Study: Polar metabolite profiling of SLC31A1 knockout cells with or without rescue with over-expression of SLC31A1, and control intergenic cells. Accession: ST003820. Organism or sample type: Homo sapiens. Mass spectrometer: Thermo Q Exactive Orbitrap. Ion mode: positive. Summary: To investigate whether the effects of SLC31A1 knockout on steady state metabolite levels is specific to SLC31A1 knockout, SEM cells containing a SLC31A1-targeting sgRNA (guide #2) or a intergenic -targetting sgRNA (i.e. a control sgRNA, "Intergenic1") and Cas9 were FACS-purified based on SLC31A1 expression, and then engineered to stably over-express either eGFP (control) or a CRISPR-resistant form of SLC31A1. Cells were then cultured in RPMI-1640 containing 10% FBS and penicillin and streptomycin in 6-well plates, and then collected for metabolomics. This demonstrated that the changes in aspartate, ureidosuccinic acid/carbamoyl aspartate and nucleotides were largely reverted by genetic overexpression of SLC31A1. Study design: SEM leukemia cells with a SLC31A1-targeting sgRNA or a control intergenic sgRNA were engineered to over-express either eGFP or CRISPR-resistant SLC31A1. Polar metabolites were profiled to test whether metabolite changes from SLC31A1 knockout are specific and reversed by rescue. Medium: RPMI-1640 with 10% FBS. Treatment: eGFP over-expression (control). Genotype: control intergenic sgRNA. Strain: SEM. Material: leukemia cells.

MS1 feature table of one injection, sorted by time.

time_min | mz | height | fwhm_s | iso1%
4.53 | 169.108 | 2.2e6 | 6 | -
4.53 | 202.108 | 2.1e6 | 6 | -
4.53 | 126.066 | 2.1e6 | 6 | -
4.53 | 123.066 | 2.1e6 | 6 | -
4.53 | 138.102 | 2.1e6 | 8 | -
4.53 | 168.113 | 2.1e6 | 5 | -
4.53 | 177.113 | 2.0e6 | 11 | -
4.53 | 791.968 | 2.0e6 | 6 | 37
4.53 | 150.103 | 2.0e6 | 6 | -
4.53 | 178.109 | 1.9e6 | 8 | -
4.53 | 206.104 | 1.9e6 | 8 | -
4.53 | 170.092 | 1.8e6 | 6 | -
4.53 | 166.097 | 1.8e6 | 6 | -
4.53 | 113.071 | 1.8e6 | 6 | -
4.53 | 152.082 | 1.8e6 | 6 | -
4.53 | 207.124 | 1.7e6 | 6 | -
4.53 | 164.093 | 1.7e6 | 6 | -
4.53 | 232.119 | 1.7e6 | 6 | -
4.53 | 148.087 | 1.6e6 | 6 | -
4.53 | 165.077 | 1.6e6 | 6 | -
4.53 | 138.066 | 1.6e6 | 6 | -
4.53 | 127.087 | 1.6e6 | 6 | -
4.53 | 156.077 | 1.6e6 | 6 | -
4.53 | 115.087 | 1.5e6 | 6 | -
4.53 | 191.093 | 1.4e6 | 6 | -
4.53 | 218.104 | 1.4e6 | 11 | -
4.53 | 188.093 | 1.4e6 | 10 | -
4.53 | 168.011 | 1.3e6 | 81 | -
4.53 | 216.124 | 1.3e6 | 10 | -
4.53 | 197.103 | 1.3e6 | 10 | -
4.53 | 378.969 | 1.3e6 | 6 | -
4.53 | 209.103 | 1.3e6 | 6 | -
4.53 | 111.055 | 1.3e6 | 8 | -
4.53 | 128.082 | 1.3e6 | 8 | -
4.53 | 187.098 | 1.2e6 | 10 | -
4.53 | 204.124 | 1.2e6 | 10 | -
4.53 | 153.113 | 1.2e6 | 6 | -
4.53 | 87.092 | 1.2e6 | 8 | -
4.53 | 234.135 | 1.2e6 | 8 | -
4.53 | 144.113 | 1.2e6 | 11 | -
4.53 | 192.124 | 1.2e6 | 6 | -
4.53 | 195.088 | 1.2e6 | 6 | -
4.53 | 189.113 | 1.2e6 | 6 | -
4.53 | 131.081 | 1.1e6 | 11 | -
4.53 | 164.082 | 1.1e6 | 6 | -
4.53 | 236.114 | 1.1e6 | 6 | -
4.53 | 309.065 | 1.1e6 | 10 | -
4.53 | 176.093 | 1.1e6 | 5 | -
4.53 | 218.139 | 1.1e6 | 29 | 11
4.53 | 259.130 | 1.1e6 | 6 | -
4.53 | 130.097 | 1.1e6 | 11 | -
4.53 | 85.076 | 1.1e6 | 6 | -
4.53 | 195.124 | 1.1e6 | 5 | -
4.53 | 139.087 | 1.1e6 | 6 | -
4.53 | 141.077 | 1.1e6 | 6 | -
4.53 | 153.077 | 1.0e6 | 10 | -
4.53 | 225.069 | 1.0e6 | 6 | -
4.53 | 161.082 | 1.0e6 | 8 | -
4.53 | 168.077 | 1.0e6 | 6 | -
4.53 | 246.135 | 1.0e6 | 6 | -
4.53 | 102.066 | 1.0e6 | 6 | -
4.53 | 182.092 | 9.7e5 | 8 | -
4.53 | 214.109 | 9.7e5 | 8 | -
4.53 | 142.097 | 9.6e5 | 8 | -
4.53 | 319.020 | 9.5e5 | 10 | -
4.53 | 211.119 | 9.5e5 | 6 | -
4.53 | 183.088 | 9.3e5 | 6 | -
4.53 | 229.120 | 9.2e5 | 6 | -
4.53 | 173.082 | 9.0e5 | 8 | -
4.53 | 184.108 | 9.0e5 | 6 | -
4.53 | 134.071 | 9.0e5 | 6 | -
4.53 | 178.097 | 8.9e5 | 8 | -
4.53 | 247.130 | 8.8e5 | 6 | -
4.53 | 244.119 | 8.7e5 | 8 | -
4.53 | 196.119 | 8.7e5 | 6 | -
4.53 | 393.286 | 8.2e5 | 8 | -
4.53 | 192.088 | 8.1e5 | 11 | -
4.53 | 162.102 | 8.1e5 | 6 | -
4.53 | 145.097 | 8.1e5 | 5 | -
4.53 | 203.104 | 8.0e5 | 8 | -
4.53 | 117.066 | 8.0e5 | 8 | -
4.53 | 116.082 | 7.8e5 | 6 | -
4.53 | 221.115 | 7.4e5 | 8 | -
4.53 | 294.054 | 7.3e5 | 6 | -
4.53 | 158.092 | 7.2e5 | 6 | -
4.53 | 177.077 | 7.0e5 | 5 | -
4.53 | 129.102 | 7.0e5 | 8 | -
4.53 | 204.088 | 7.0e5 | 8 | -
4.53 | 142.061 | 6.7e5 | 8 | -
4.53 | 156.113 | 6.6e5 | 10 | -
4.53 | 228.124 | 6.6e5 | 8 | -
4.53 | 103.087 | 6.5e5 | 8 | -
4.53 | 257.114 | 6.5e5 | 8 | -
4.53 | 205.120 | 6.4e5 | 6 | -
4.53 | 109.076 | 6.4e5 | 6 | -
4.53 | 150.066 | 6.3e5 | 6 | -
4.53 | 274.141 | 6.2e5 | 8 | -
4.53 | 135.066 | 6.0e5 | 10 | -
4.53 | 124.050 | 6.0e5 | 10 | -
4.53 | 215.103 | 6.0e5 | 6 | -
4.53 | 194.092 | 5.9e5 | 6 | -
4.53 | 227.103 | 5.9e5 | 6 | -
4.53 | 210.134 | 5.5e5 | 6 | -
4.53 | 141.102 | 5.5e5 | 8 | -
4.53 | 153.102 | 5.3e5 | 8 | -
4.53 | 230.140 | 5.2e5 | 6 | -
4.53 | 392.074 | 5.1e5 | 6 | -
4.53 | 241.028 | 4.8e5 | 6 | -
4.53 | 199.119 | 4.7e5 | 6 | -
4.53 | 123.092 | 4.6e5 | 8 | -
4.53 | 101.107 | 4.5e5 | 10 | -
4.53 | 121.076 | 4.4e5 | 8 | -
4.53 | 125.107 | 4.3e5 | 6 | -
4.53 | 231.124 | 4.1e5 | 8 | -
4.53 | 257.150 | 3.9e5 | 6 | -
4.53 | 108.056 | 3.9e5 | 6 | -
4.53 | 125.090 | 3.7e5 | 6 | -
4.53 | 295.050 | 3.6e5 | 13 | -
4.53 | 84.056 | 3.3e5 | 8 | -
4.53 | 479.033 | 3.3e5 | 6 | -
4.53 | 335.015 | 3.2e5 | 16 | -
4.53 | 120.056 | 3.2e5 | 10 | -
4.53 | 216.088 | 3.2e5 | 11 | -
4.53 | 87.055 | 3.2e5 | 10 | -
4.53 | 166.072 | 3.2e5 | 10 | -
4.53 | 351.010 | 3.1e5 | 19 | -
4.53 | 239.149 | 2.6e5 | 10 | -
4.53 | 107.060 | 2.6e5 | 6 | -
4.53 | 279.158 | 2.5e5 | 11 | -
4.53 | 246.098 | 2.4e5 | 11 | -
4.53 | 247.167 | 2.2e5 | 19 | -
4.53 | 290.124 | 2.1e5 | 19 | -
4.56 | 481.048 | 2.2e6 | 10 | -
4.58 | 869.945 | 4.6e5 | 94 | -
4.58 | 94.045 | 1.5e5 | 40 | -
4.58 | 335.006 | 1.3e5 | 16 | -
4.61 | 115.063 | 3.4e5 | 18 | -
4.61 | 246.114 | 2.9e5 | 75 | -
4.61 | 118.082 | 2.7e5 | 16 | -
4.66 | 111.055 | 1.7e6 | 13 | 6
4.66 | 116.079 | 1.3e5 | 19 | -
4.69 | 481.048 | 1.7e6 | 6 | -
4.69 | 201.087 | 6.4e5 | 56 | -
4.74 | 241.155 | 9.2e5 | 38 | 15
4.74 | 258.170 | 2.1e5 | 27 | -
4.74 | 289.137 | 1.4e5 | 29 | -
4.77 | 73.076 | 1.7e6 | 6 | -
4.77 | 206.104 | 1.9e5 | 27 | -
4.77 | 208.119 | 1.8e5 | 29 | -
4.77 | 153.113 | 1.7e5 | 25 | -
4.77 | 183.124 | 1.5e5 | 14 | -
4.77 | 247.130 | 1.3e5 | 19 | -
4.80 | 125.071 | 2.2e6 | 6 | -
4.82 | 791.968 | 3.5e5 | 11 | -
4.82 | 181.108 | 2.2e5 | 29 | -
4.85 | 111.081 | 7.9e5 | 10 | -
4.85 | 108.044 | 3.5e5 | 19 | -
4.88 | 363.028 | 2.1e5 | 57 | -
4.88 | 126.074 | 1.5e5 | 16 | -
4.90 | 121.084 | 1.9e6 | 6 | -
4.90 | 364.990 | 4.1e5 | 14 | 20
4.90 | 309.065 | 3.0e5 | 14 | -
4.90 | 192.138 | 2.1e5 | 17 | -
4.90 | 256.047 | 1.5e5 | 25 | -
4.95 | 128.101 | 2.3e6 | 10 | -
4.95 | 414.035 | 3.0e5 | 14 | -
4.95 | 216.196 | 1.5e5 | 32 | -
4.95 | 413.969 | 1.4e5 | 38 | -
4.98 | 97.076 | 6.7e5 | 6 | -
4.98 | 200.176 | 3.1e5 | 16 | -
4.98 | 150.102 | 2.4e5 | 11 | -
4.98 | 176.103 | 2.2e5 | 24 | -
4.98 | 166.076 | 1.8e5 | 19 | -
4.98 | 209.103 | 1.6e5 | 25 | -
4.98 | 871.944 | 1.5e5 | 65 | -
5.01 | 217.140 | 7.3e5 | 24 | -
5.01 | 149.060 | 6.0e5 | 24 | -
5.01 | 131.049 | 5.4e5 | 22 | -
5.01 | 152.107 | 5.3e5 | 22 | -
5.01 | 166.094 | 5.2e5 | 24 | -
5.01 | 166.079 | 5.0e5 | 13 | -
5.01 | 158.090 | 4.9e5 | 25 | -
5.01 | 114.073 | 4.2e5 | 21 | -
5.01 | 162.076 | 4.1e5 | 19 | -
5.01 | 175.116 | 3.1e5 | 21 | -
5.01 | 110.078 | 1.7e5 | 19 | -
5.01 | 166.143 | 1.5e5 | 22 | -
5.03 | 103.054 | 1.7e6 | 22 | 11
5.03 | 176.105 | 5.8e5 | 22 | -
5.03 | 207.113 | 5.6e5 | 24 | -
5.03 | 190.086 | 5.3e5 | 22 | -
5.03 | 534.953 | 4.3e5 | 81 | -
5.03 | 107.049 | 2.8e5 | 19 | -
5.03 | 536.947 | 2.2e5 | 75 | -
5.03 | 102.066 | 2.1e5 | 14 | -
5.03 | 176.124 | 1.8e5 | 22 | -
5.03 | 121.078 | 1.8e5 | 19 | -
5.03 | 184.108 | 1.3e5 | 24 | -
5.06 | 112.087 | 1.6e6 | 14 | -
5.06 | 144.081 | 5.8e5 | 21 | 12
5.06 | 170.118 | 4.0e5 | 8 | -
5.06 | 228.159 | 3.9e5 | 6 | -
5.06 | 167.083 | 2.7e5 | 22 | -
5.06 | 193.108 | 2.6e5 | 27 | -
5.06 | 493.926 | 2.0e5 | 83 | -
5.06 | 231.098 | 1.6e5 | 21 | -
5.06 | 116.082 | 1.6e5 | 10 | -
5.06 | 99.092 | 1.4e5 | 13 | -
5.09 | 118.065 | 1.4e6 | 21 | 10
5.09 | 199.116 | 5.8e5 | 21 | -
5.09 | 140.079 | 5.3e5 | 22 | -
5.09 | 166.079 | 5.1e5 | 17 | -
5.09 | 178.118 | 4.0e5 | 19 | -
5.09 | 169.084 | 3.5e5 | 21 | -
5.09 | 120.077 | 3.3e5 | 19 | -
5.09 | 120.085 | 3.2e5 | 25 | -
5.09 | 174.107 | 2.2e5 | 25 | -
5.09 | 127.098 | 1.8e5 | 17 | -
5.11 | 176.121 | 5.5e5 | 24 | -
5.11 | 166.092 | 3.7e5 | 24 | -
5.11 | 176.120 | 3.7e5 | 24 | -
5.11 | 129.110 | 2.8e5 | 25 | -
5.11 | 120.084 | 2.2e5 | 21 | -
5.11 | 158.123 | 1.9e5 | 17 | -
5.11 | 129.109 | 1.9e5 | 24 | -
5.11 | 98.096 | 1.4e5 | 24 | -
5.14 | 120.102 | 3.7e5 | 13 | -
5.14 | 152.082 | 3.6e5 | 22 | -
5.14 | 176.175 | 1.4e5 | 21 | -
5.17 | 123.080 | 7.5e5 | 14 | -
5.17 | 158.124 | 2.2e5 | 14 | -
5.19 | 98.071 | 1.7e6 | 6 | -
5.19 | 85.076 | 9.7e5 | 6 | -
5.19 | 241.028 | 2.8e5 | 10 | -
5.19 | 158.112 | 1.7e5 | 10 | -
5.22 | 813.975 | 2.2e5 | 43 | -
5.30 | 86.096 | 1.0e6 | 6 | -
5.30 | 184.073 | 8.4e5 | 6 | -
5.30 | 87.092 | 5.7e5 | 6 | -
5.30 | 182.190 | 3.1e5 | 33 | -
5.30 | 393.286 | 1.9e5 | 10 | -
5.30 | 367.005 | 1.7e5 | 19 | -
5.30 | 396.980 | 1.3e5 | 56 | -
5.33 | 222.122 | 1.5e5 | 35 | -
5.38 | 137.082 | 1.1e6 | 6 | -
5.38 | 151.098 | 9.5e5 | 6 | -
5.38 | 123.066 | 5.6e5 | 6 | -
5.38 | 154.097 | 5.6e5 | 6 | -
5.38 | 179.093 | 5.5e5 | 8 | -
5.38 | 228.159 | 5.5e5 | 13 | -
5.38 | 163.098 | 5.4e5 | 6 | -
5.38 | 155.093 | 5.4e5 | 16 | -
5.38 | 126.102 | 4.9e5 | 8 | -
5.38 | 194.104 | 4.8e5 | 8 | -
5.38 | 139.098 | 4.7e5 | 6 | -
5.38 | 193.108 | 4.3e5 | 13 | -
5.38 | 165.113 | 4.2e5 | 6 | -
5.38 | 169.108 | 4.2e5 | 11 | -
5.38 | 167.093 | 4.0e5 | 11 | -
5.38 | 181.108 | 3.9e5 | 14 | -
5.38 | 175.098 | 3.8e5 | 8 | -
5.38 | 168.113 | 3.7e5 | 6 | -
5.38 | 177.113 | 3.6e5 | 11 | -
5.38 | 156.077 | 3.5e5 | 8 | -
5.38 | 191.093 | 3.2e5 | 13 | -
5.38 | 206.103 | 3.2e5 | 11 | -
5.38 | 178.109 | 3.1e5 | 14 | -
5.38 | 130.097 | 2.9e5 | 14 | -
5.38 | 165.077 | 2.9e5 | 8 | -
5.38 | 209.103 | 2.6e5 | 13 | -
5.38 | 153.113 | 2.4e5 | 14 | -
5.38 | 218.104 | 2.3e5 | 11 | -
5.38 | 197.103 | 2.3e5 | 13 | -
5.38 | 195.088 | 2.2e5 | 8 | -
5.38 | 205.108 | 2.1e5 | 14 | -
5.38 | 141.077 | 2.1e5 | 21 | -
5.38 | 216.124 | 2.0e5 | 6 | -
5.38 | 189.113 | 1.8e5 | 13 | -
5.38 | 244.119 | 1.8e5 | 10 | -
5.38 | 116.082 | 1.7e5 | 14 | -
5.38 | 195.123 | 1.7e5 | 18 | -
5.38 | 217.107 | 1.5e5 | 51 | -
5.38 | 177.077 | 1.5e5 | 11 | -
5.43 | 417.004 | 7.5e5 | 60 | -
5.43 | 812.978 | 5.5e5 | 56 | -
5.43 | 245.095 | 4.4e5 | 76 | -
5.43 | 413.977 | 3.5e5 | 67 | -
5.43 | 89.997 | 2.2e5 | 60 | -
5.43 | 89.995 | 1.7e5 | 60 | -
5.46 | 198.087 | 1.7e6 | 10 | 7
5.48 | 398.977 | 1.4e6 | 8 | 14
5.48 | 171.076 | 8.9e5 | 10 | -
5.48 | 403.005 | 5.6e5 | 10 | -
5.48 | 160.043 | 4.7e5 | 8 | -
5.48 | 335.006 | 3.3e5 | 8 | -
5.48 | 139.112 | 2.7e5 | 17 | -
5.51 | 127.050 | 2.0e6 | 10 | -
5.51 | 345.087 | 1.4e6 | 11 | 25
5.51 | 120.066 | 1.4e6 | 29 | -
5.51 | 185.056 | 3.3e5 | 10 | -
5.51 | 146.081 | 2.6e5 | 14 | -
5.51 | 528.074 | 2.4e5 | 13 | -
5.51 | 202.071 | 2.3e5 | 22 | -
5.51 | 158.111 | 2.1e5 | 14 | -
5.51 | 155.045 | 1.6e5 | 11 | -
5.51 | 226.131 | 1.4e5 | 16 | -
5.54 | 132.098 | 1.3e6 | 16 | -
5.54 | 132.096 | 1.1e6 | 10 | -
5.54 | 139.114 | 5.0e5 | 13 | -
5.54 | 148.097 | 3.8e5 | 13 | -
5.54 | 132.143 | 3.7e5 | 10 | -
5.54 | 235.913 | 3.5e5 | 21 | -
5.54 | 206.066 | 2.3e5 | 11 | -
5.54 | 294.155 | 2.2e5 | 11 | -
5.54 | 103.955 | 2.2e5 | 135 | -
5.54 | 154.050 | 1.6e5 | 13 | -
5.54 | 142.069 | 1.6e5 | 21 | -
5.54 | 193.082 | 1.6e5 | 13 | -
5.54 | 152.070 | 1.5e5 | 22 | -
5.56 | 173.128 | 1.8e6 | 21 | -
5.56 | 434.935 | 9.0e5 | 27 | 24
5.56 | 180.146 | 8.7e5 | 19 | -
5.56 | 91.107 | 5.8e5 | 19 | -
5.56 | 179.056 | 5.2e5 | 22 | -
5.56 | 192.065 | 4.8e5 | 17 | -
5.56 | 201.052 | 3.6e5 | 30 | -
5.56 | 174.112 | 3.6e5 | 24 | -
5.56 | 595.958 | 2.4e5 | 10 | -
5.56 | 254.175 | 2.1e5 | 115 | -
5.56 | 137.112 | 2.0e5 | 36 | -
5.56 | 124.039 | 2.0e5 | 100 | -
5.56 | 200.092 | 2.0e5 | 11 | -
5.56 | 269.124 | 1.9e5 | 17 | -
5.56 | 215.103 | 1.7e5 | 14 | -
5.56 | 353.325 | 1.5e5 | 24 | -
5.56 | 457.202 | 1.5e5 | 10 | -
5.59 | 209.092 | 1.6e6 | 16 | -
5.59 | 132.097 | 1.4e6 | 43 | -
5.59 | 132.106 | 8.8e5 | 25 | -
5.59 | 373.169 | 4.8e5 | 19 | -
5.59 | 144.102 | 3.5e5 | 24 | -
5.59 | 120.044 | 3.1e5 | 59 | -
5.59 | 136.076 | 1.8e5 | 21 | -
5.59 | 361.169 | 1.7e5 | 21 | -
5.62 | 159.076 | 1.9e6 | 16 | 8
5.62 | 289.137 | 1.4e6 | 17 | -
5.62 | 217.097 | 9.4e5 | 16 | -
5.62 | 131.082 | 7.6e5 | 24 | -
5.62 | 132.061 | 4.5e5 | 10 | -
5.62 | 420.956 | 3.4e5 | 14 | -
5.62 | 86.094 | 3.4e5 | 21 | -
5.62 | 144.081 | 3.0e5 | 16 | -
5.62 | 459.975 | 2.6e5 | 22 | -
5.62 | 132.085 | 2.1e5 | 38 | -
5.62 | 112.039 | 2.1e5 | 115 | -
5.62 | 87.093 | 1.7e5 | 14 | -
5.62 | 182.048 | 1.5e5 | 27 | -
5.64 | 139.125 | 5.6e5 | 17 | -
5.64 | 838.914 | 3.4e5 | 22 | 35
5.64 | 301.137 | 2.8e5 | 19 | -
5.64 | 116.107 | 2.5e5 | 38 | -
5.64 | 139.076 | 2.2e5 | 14 | -
5.64 | 179.081 | 1.5e5 | 32 | -
5.64 | 145.072 | 1.4e5 | 16 | -
5.67 | 208.064 | 4.1e5 | 22 | -
5.67 | 332.146 | 1.9e5 | 32 | -
5.67 | 301.049 | 1.7e5 | 22 | -
5.67 | 227.183 | 1.5e5 | 62 | -
5.67 | 517.422 | 1.4e5 | 19 | -
5.70 | 311.119 | 1.2e6 | 13 | -
5.70 | 199.180 | 7.8e5 | 27 | -
5.70 | 732.554 | 7.8e5 | 52 | 40
5.70 | 810.600 | 4.3e5 | 40 | 40
5.70 | 734.569 | 4.1e5 | 35 | 50
5.70 | 175.087 | 3.4e5 | 19 | -
5.70 | 148.060 | 2.9e5 | 32 | -
5.70 | 142.086 | 2.9e5 | 46 | -
5.70 | 812.615 | 2.8e5 | 41 | -
5.70 | 706.539 | 2.5e5 | 54 | -
5.70 | 211.169 | 2.2e5 | 105 | -
5.70 | 174.132 | 2.1e5 | 19 | -
5.70 | 174.149 | 2.1e5 | 24 | -
5.70 | 236.077 | 1.8e5 | 21 | -
5.70 | 395.151 | 1.8e5 | 14 | -
5.70 | 205.104 | 1.6e5 | 22 | -
5.70 | 132.118 | 1.5e5 | 32 | -
5.70 | 232.082 | 1.5e5 | 44 | -
5.70 | 162.112 | 1.3e5 | 16 | -
5.70 | 344.207 | 1.3e5 | 29 | -
5.72 | 192.087 | 2.3e6 | 17 | 8
5.72 | 788.617 | 2.2e6 | 49 | 48
5.72 | 786.601 | 1.4e6 | 51 | -
5.72 | 271.038 | 1.2e6 | 25 | 11
5.72 | 202.180 | 6.5e5 | 196 | -
5.72 | 703.575 | 5.4e5 | 40 | 46
5.72 | 244.191 | 5.0e5 | 88 | -
5.72 | 852.890 | 4.6e5 | 22 | 35
5.72 | 144.065 | 3.8e5 | 24 | -
5.72 | 169.061 | 3.7e5 | 21 | -
5.72 | 139.050 | 3.6e5 | 44 | -
